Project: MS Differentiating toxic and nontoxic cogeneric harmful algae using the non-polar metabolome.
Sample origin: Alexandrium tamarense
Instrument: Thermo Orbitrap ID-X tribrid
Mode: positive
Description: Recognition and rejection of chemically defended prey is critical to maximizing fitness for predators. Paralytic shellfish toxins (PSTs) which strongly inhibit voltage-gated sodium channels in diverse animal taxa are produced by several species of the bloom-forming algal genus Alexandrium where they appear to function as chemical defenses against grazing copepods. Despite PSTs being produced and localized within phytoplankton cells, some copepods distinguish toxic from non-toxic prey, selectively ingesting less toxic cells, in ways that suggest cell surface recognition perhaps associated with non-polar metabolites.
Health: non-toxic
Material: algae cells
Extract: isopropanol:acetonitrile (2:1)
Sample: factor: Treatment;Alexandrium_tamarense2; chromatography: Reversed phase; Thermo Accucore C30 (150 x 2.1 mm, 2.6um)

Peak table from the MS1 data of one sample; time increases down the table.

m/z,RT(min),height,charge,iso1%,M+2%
1585.569,3.51,1.1e6,2,210,-
646.504,3.51,9.7e5,1,56,-
703.510,3.51,6.3e5,-,-,-
766.547,3.52,3.2e6,1,52,19
744.578,3.52,1.4e6,1,47,-
461.363,3.53,7.0e5,-,-,-
622.504,3.54,4.4e6,1,41,10
792.562,3.54,3.5e6,1,51,11
716.546,3.54,3.4e6,1,54,13
674.536,3.54,2.0e6,1,53,10
835.568,3.54,1.6e6,1,47,-
812.604,3.54,1.4e6,1,53,-
702.567,3.54,1.2e6,1,46,-
639.498,3.54,7.5e5,1,44,-
851.599,3.54,7.3e5,-,-,-
667.562,3.54,6.7e5,-,-,-
938.708,3.54,5.5e5,-,-,-
930.615,3.55,1.8e6,1,48,22
724.513,3.55,5.6e5,-,-,-
736.594,3.57,1.5e6,1,43,-
872.625,3.57,8.4e5,1,67,-
762.528,3.58,2.3e6,1,50,22
770.593,3.58,1.9e6,1,56,-
173.448,3.58,1.4e6,-,-,-
642.530,3.58,1.2e6,-,-,-
842.578,3.58,1.0e6,1,55,-
576.462,3.58,9.7e5,-,-,-
367.336,3.58,9.5e5,-,-,-
614.478,3.58,7.3e5,-,-,-
1100.642,3.58,6.5e5,-,-,-
173.449,3.60,1.5e6,-,-,-
750.528,3.60,1.3e6,1,39,-
849.583,3.60,1.4e6,1,57,-
956.631,3.60,1.2e6,-,-,-
655.493,3.60,1.1e6,1,64,-
808.049,3.60,9.5e5,-,-,-
821.270,3.60,8.4e5,-,-,-
573.488,3.60,5.8e5,-,-,-
631.433,3.61,1.7e6,1,29,-
672.520,3.61,1.4e6,1,38,-
